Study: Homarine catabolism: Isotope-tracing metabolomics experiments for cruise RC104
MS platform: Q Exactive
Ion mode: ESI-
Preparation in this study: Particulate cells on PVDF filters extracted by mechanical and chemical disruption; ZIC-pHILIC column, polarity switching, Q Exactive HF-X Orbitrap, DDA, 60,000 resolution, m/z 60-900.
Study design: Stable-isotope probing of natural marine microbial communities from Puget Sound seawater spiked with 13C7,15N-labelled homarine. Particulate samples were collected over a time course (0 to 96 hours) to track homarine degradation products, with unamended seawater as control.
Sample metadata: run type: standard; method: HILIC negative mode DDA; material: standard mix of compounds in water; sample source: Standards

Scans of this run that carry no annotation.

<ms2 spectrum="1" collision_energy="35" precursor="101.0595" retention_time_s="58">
<moz>101.060 56.995 60.992 58.029 61.987 74.992 91.120 73.049</moz>
<y>999 204 90 63 57 44 37 33</y>
</ms2>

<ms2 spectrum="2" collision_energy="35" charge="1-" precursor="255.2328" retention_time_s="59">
<moz>255.233</moz>
<y>999</y>
</ms2>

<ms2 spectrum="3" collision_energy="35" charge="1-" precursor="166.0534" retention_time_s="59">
<moz>166.054 79.956 80.964</moz>
<y>999 480 39</y>
</ms2>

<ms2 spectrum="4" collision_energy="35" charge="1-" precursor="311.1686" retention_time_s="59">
<moz>311.169 183.012 188.939 204.913 166.053 220.026 184.019 206.949 61.987 216.009 135.878 197.027 185.926 93.964 175.857 205.091 76.901 77.899</moz>
<y>999 185 45 31 31 29 26 20 13 12 9 8 8 8 8 8 8 7</y>
</ms2>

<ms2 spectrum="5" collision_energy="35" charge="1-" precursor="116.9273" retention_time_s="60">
<moz>116.928 99.925 73.028 90.009</moz>
<y>999 187 22 12</y>
</ms2>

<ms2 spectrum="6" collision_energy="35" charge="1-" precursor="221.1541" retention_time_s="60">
<moz>221.154 56.995 164.083 207.139 121.028 134.036 127.076 71.049</moz>
<y>999 11 11 10 8 7 7 6</y>
</ms2>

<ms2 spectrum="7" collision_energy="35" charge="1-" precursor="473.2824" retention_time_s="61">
<moz>473.283 205.159 457.251 224.070 267.116 135.961 109.957 228.993 171.876 61.987 340.177 85.922 420.681 415.160</moz>
<y>999 76 39 11 7 6 6 6 6 6 5 5 5 5</y>
</ms2>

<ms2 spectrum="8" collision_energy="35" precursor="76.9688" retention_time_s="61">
<moz>76.969 59.984 59.966</moz>
<y>999 65 34</y>
</ms2>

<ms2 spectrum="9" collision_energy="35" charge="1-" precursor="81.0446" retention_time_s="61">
<moz>81.045 65.013 64.018</moz>
<y>999 184 56</y>
</ms2>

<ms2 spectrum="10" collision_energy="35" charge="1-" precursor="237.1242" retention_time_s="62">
<moz>237.124 193.134 150.128 179.107 223.069</moz>
<y>999 66 13 10 6</y>
</ms2>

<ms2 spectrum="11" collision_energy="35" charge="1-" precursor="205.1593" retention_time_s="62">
<moz>205.159 166.054 56.995 59.984 189.128 79.956 61.987</moz>
<y>999 47 36 8 8 5 5</y>
</ms2>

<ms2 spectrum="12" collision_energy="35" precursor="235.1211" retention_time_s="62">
<moz>235.121 177.091 218.094 220.098 217.111 217.087 220.146 190.099 207.138 216.103 203.071</moz>
<y>999 305 138 56 41 40 33 32 31 15 13</y>
</ms2>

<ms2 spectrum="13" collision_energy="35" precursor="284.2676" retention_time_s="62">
<moz>284.268 61.987 135.967 227.039 188.097 211.895 77.974 178.124 135.973</moz>
<y>999 14 6 6 5 5 5 5 5</y>
</ms2>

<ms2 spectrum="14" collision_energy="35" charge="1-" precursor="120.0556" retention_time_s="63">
<moz>120.056 61.987 79.029 65.013 65.997 54.969 77.906</moz>
<y>999 64 33 23 22 21 21</y>
</ms2>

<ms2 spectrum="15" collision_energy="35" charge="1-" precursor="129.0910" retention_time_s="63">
<moz>129.091 65.014 108.997 62.989</moz>
<y>999 184 142 132</y>
</ms2>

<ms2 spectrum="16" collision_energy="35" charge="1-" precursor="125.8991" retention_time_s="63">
<moz>125.899 55.345 65.554 65.486 89.357 71.176 55.344 115.606 60.555 56.783 60.647</moz>
<y>999 41 40 40 37 35 34 34 31 30 30</y>
</ms2>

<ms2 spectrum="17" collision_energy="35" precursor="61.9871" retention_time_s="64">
<moz>61.987 61.995</moz>
<y>999 208</y>
</ms2>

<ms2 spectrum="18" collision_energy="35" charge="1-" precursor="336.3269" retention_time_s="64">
<moz>336.328 218.005 58.029 274.882 318.889 205.201 182.954 77.981 297.183 169.210 201.182 151.053 77.964 58.947</moz>
<y>999 71 34 22 20 18 17 16 15 15 14 14 13 13</y>
</ms2>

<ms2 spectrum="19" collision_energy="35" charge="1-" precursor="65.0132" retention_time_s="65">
<moz>65.013 60.004</moz>
<y>999 5</y>
</ms2>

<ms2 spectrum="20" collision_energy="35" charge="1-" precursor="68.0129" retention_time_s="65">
<moz>68.013 50.002 65.997</moz>
<y>999 396 34</y>
</ms2>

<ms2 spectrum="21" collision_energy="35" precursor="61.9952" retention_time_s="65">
<moz>61.987 61.995</moz>
<y>999 208</y>
</ms2>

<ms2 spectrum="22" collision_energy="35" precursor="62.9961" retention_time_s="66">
<moz>62.996 60.992</moz>
<y>999 6</y>
</ms2>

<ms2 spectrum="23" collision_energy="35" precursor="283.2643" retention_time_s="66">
<moz>283.264</moz>
<y>999</y>
</ms2>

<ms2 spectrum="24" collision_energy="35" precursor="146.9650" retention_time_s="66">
<moz>61.987</moz>
<y>999</y>
</ms2>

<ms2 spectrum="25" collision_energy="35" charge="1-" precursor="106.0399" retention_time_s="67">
<moz>106.040 65.013 64.018 79.029</moz>
<y>999 135 96 7</y>
</ms2>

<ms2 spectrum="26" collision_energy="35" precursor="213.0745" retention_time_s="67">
<moz>213.078 64.969 149.116 63.961 147.100 142.004 93.053 141.001 92.049 136.043 157.015 137.046 65.969 148.113 156.012 146.097</moz>
<y>999 208 119 95 71 42 35 35 29 26 22 18 16 14 13 9</y>
</ms2>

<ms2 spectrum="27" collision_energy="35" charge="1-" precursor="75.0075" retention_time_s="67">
<moz>75.008 59.966 68.546 70.874 73.215</moz>
<y>999 215 42 41 36</y>
</ms2>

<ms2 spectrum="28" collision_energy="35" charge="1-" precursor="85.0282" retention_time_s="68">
<moz>85.028 68.959 71.915</moz>
<y>999 55 49</y>
</ms2>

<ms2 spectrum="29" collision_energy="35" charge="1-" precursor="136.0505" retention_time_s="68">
<moz>65.013 136.051 65.997 63.961</moz>
<y>999 626 424 389</y>
</ms2>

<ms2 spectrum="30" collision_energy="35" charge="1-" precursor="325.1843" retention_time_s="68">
<moz>325.185 183.012 184.019 220.231 216.009 197.027</moz>
<y>999 168 31 18 13 10</y>
</ms2>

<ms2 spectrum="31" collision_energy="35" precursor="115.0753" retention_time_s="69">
<moz>115.075 73.040 97.930 71.049 71.013 74.993 59.013 68.914</moz>
<y>999 101 91 86 65 44 31 31</y>
</ms2>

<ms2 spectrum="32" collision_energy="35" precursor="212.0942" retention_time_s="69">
<moz>64.969 148.112 63.961 141.001 146.097 92.049 136.043 156.012</moz>
<y>999 611 487 434 392 290 229 193</y>
</ms2>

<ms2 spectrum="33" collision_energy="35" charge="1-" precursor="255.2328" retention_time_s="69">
<moz>255.233</moz>
<y>999</y>
</ms2>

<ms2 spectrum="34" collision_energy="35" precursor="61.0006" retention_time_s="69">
<moz>60.992</moz>
<y>999</y>
</ms2>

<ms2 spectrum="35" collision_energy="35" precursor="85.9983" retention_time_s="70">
<moz>85.998 65.753 52.489 71.539 51.364 53.886</moz>
<y>999 23 16 16 15 13</y>
</ms2>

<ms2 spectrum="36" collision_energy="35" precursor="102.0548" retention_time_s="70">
<moz>102.055 73.028 61.987 65.041 61.926</moz>
<y>999 616 430 44 42</y>
</ms2>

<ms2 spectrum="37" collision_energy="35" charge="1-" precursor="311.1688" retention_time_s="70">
<moz>311.169 183.012 184.019 188.939 216.010 197.027</moz>
<y>999 178 30 15 10 9</y>
</ms2>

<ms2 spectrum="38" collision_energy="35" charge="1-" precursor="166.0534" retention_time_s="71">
<moz>166.054 79.956 80.964</moz>
<y>999 493 41</y>
</ms2>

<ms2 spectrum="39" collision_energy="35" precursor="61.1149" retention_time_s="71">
<moz>60.992</moz>
<y>999</y>
</ms2>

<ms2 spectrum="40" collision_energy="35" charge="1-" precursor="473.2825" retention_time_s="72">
<moz>473.283 205.160 457.250 220.118 338.024 113.063</moz>
<y>999 67 31 19 6 5</y>
</ms2>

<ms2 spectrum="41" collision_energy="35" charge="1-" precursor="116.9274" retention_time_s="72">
<moz>116.928 99.925 73.028 90.009</moz>
<y>999 179 24 23</y>
</ms2>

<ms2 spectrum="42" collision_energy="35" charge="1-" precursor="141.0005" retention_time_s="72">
<moz>74.993 63.961 141.001 93.034 77.950 82.975 106.087</moz>
<y>999 244 170 52 51 47 43</y>
</ms2>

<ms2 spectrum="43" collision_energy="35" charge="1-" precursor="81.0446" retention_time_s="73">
<moz>81.045 65.013 64.018</moz>
<y>999 198 56</y>
</ms2>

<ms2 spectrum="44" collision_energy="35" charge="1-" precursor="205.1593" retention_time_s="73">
<moz>205.159 166.054 56.995 189.128 59.984</moz>
<y>999 47 39 8 6</y>
</ms2>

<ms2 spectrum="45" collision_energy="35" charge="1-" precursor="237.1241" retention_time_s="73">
<moz>237.124 193.134 227.021 56.034 55.929</moz>
<y>999 59 7 5 5</y>
</ms2>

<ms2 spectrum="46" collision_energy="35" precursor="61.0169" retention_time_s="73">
<moz>60.992</moz>
<y>999</y>
</ms2>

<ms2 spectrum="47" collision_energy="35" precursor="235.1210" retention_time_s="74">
<moz>235.121 177.091 218.095 220.098 217.110 217.087 207.139 220.146 190.099 216.103</moz>
<y>999 331 128 57 49 39 34 26 23 22</y>
</ms2>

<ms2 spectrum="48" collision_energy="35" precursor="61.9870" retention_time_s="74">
<moz>61.987 61.995</moz>
<y>999 220</y>
</ms2>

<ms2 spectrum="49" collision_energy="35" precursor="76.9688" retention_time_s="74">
<moz>76.969 59.984 59.966</moz>
<y>999 71 23</y>
</ms2>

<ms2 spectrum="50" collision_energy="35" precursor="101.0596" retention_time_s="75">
<moz>101.060 56.995 61.987 60.992 57.033 58.029 74.993 68.085 84.950 83.929</moz>
<y>999 203 100 80 70 66 64 52 46 43</y>
</ms2>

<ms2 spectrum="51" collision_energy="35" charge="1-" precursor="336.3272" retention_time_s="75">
<moz>336.328 58.029 274.881 119.028 302.748 156.905 248.208 89.920 89.897 122.957 50.057 180.167</moz>
<y>999 50 17 16 16 15 14 14 14 14 14 14</y>
</ms2>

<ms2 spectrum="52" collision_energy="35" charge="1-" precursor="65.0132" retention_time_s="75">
<moz>65.013 64.006 64.969</moz>
<y>999 22 11</y>
</ms2>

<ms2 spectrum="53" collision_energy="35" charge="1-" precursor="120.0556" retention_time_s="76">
<moz>120.056 61.987 65.013 79.029</moz>
<y>999 118 32 31</y>
</ms2>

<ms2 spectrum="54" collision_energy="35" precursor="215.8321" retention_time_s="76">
<moz>144.008 66.965 68.969 68.964 148.103 150.119 145.012 162.007 77.098</moz>
<y>999 288 252 215 188 155 123 122 117</y>
</ms2>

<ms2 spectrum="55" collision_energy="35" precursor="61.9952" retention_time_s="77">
<moz>61.987 61.995</moz>
<y>999 227</y>
</ms2>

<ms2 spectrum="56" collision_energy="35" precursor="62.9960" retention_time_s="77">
<moz>62.996 60.992</moz>
<y>999 7</y>
</ms2>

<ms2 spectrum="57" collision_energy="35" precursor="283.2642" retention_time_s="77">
<moz>283.264 283.137</moz>
<y>999 6</y>
</ms2>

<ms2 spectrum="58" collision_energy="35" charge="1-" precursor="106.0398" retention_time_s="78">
<moz>106.040 65.013 64.018 79.029</moz>
<y>999 138 106 12</y>
</ms2>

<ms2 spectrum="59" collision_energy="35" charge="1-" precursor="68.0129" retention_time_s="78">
<moz>68.013 50.002 65.997</moz>
<y>999 388 26</y>
</ms2>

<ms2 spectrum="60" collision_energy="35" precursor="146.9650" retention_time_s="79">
<moz>61.987</moz>
<y>999</y>
</ms2>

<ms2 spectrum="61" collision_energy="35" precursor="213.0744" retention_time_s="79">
<moz>213.078 64.969 149.116 63.961 147.100 142.004 141.001 93.053 136.043 92.049 157.015 156.011 137.046 148.112 65.968 66.965 146.097</moz>
<y>999 204 124 98 70 46 36 33 30 25 22 17 17 14 11 10 9</y>
</ms2>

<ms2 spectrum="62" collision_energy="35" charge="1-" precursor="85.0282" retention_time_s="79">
<moz>85.028 50.921</moz>
<y>999 46</y>
</ms2>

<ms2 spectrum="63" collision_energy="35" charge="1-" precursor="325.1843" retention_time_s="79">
<moz>325.185 183.012 184.020 197.027 216.009</moz>
<y>999 172 31 13 8</y>
</ms2>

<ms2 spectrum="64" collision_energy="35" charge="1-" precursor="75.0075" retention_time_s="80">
<moz>75.008 59.966 72.992 55.543 50.812 69.901 55.427 52.614</moz>
<y>999 256 43 35 33 33 32 29</y>
</ms2>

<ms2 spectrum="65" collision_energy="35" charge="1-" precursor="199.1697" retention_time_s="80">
<moz>199.170 74.993 180.943 151.822 96.068 53.896 69.979 136.024</moz>
<y>999 23 16 14 13 12 12 12</y>
</ms2>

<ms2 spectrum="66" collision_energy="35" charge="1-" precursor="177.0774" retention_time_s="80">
<moz>79.956 73.028 78.918 167.024 163.077</moz>
<y>999 706 581 358 324</y>
</ms2>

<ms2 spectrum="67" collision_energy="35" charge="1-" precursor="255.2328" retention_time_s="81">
<moz>255.233</moz>
<y>999</y>
</ms2>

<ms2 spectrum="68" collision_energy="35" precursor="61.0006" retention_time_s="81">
<moz>60.992</moz>
<y>999</y>
</ms2>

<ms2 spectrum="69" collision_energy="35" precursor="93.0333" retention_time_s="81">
<moz>93.033 65.013 73.010 74.990 65.997 65.038</moz>
<y>999 32 30 22 18 17</y>
</ms2>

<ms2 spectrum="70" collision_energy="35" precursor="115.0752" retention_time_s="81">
<moz>115.075 73.040 71.049 97.930 71.013</moz>
<y>999 89 84 79 57</y>
</ms2>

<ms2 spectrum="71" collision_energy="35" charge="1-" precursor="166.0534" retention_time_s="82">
<moz>166.054 79.956 80.964</moz>
<y>999 476 37</y>
</ms2>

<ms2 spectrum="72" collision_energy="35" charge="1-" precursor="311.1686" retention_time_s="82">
<moz>311.169 183.012 184.019 188.939 216.009 197.028 166.054</moz>
<y>999 163 37 12 10 9 8</y>
</ms2>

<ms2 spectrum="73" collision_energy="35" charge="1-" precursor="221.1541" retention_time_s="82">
<moz>221.154 207.139 56.995 127.075 71.049 151.075 164.083</moz>
<y>999 12 11 9 7 6 6</y>
</ms2>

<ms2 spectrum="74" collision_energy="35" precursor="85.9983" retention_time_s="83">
<moz>85.998 73.360</moz>
<y>999 20</y>
</ms2>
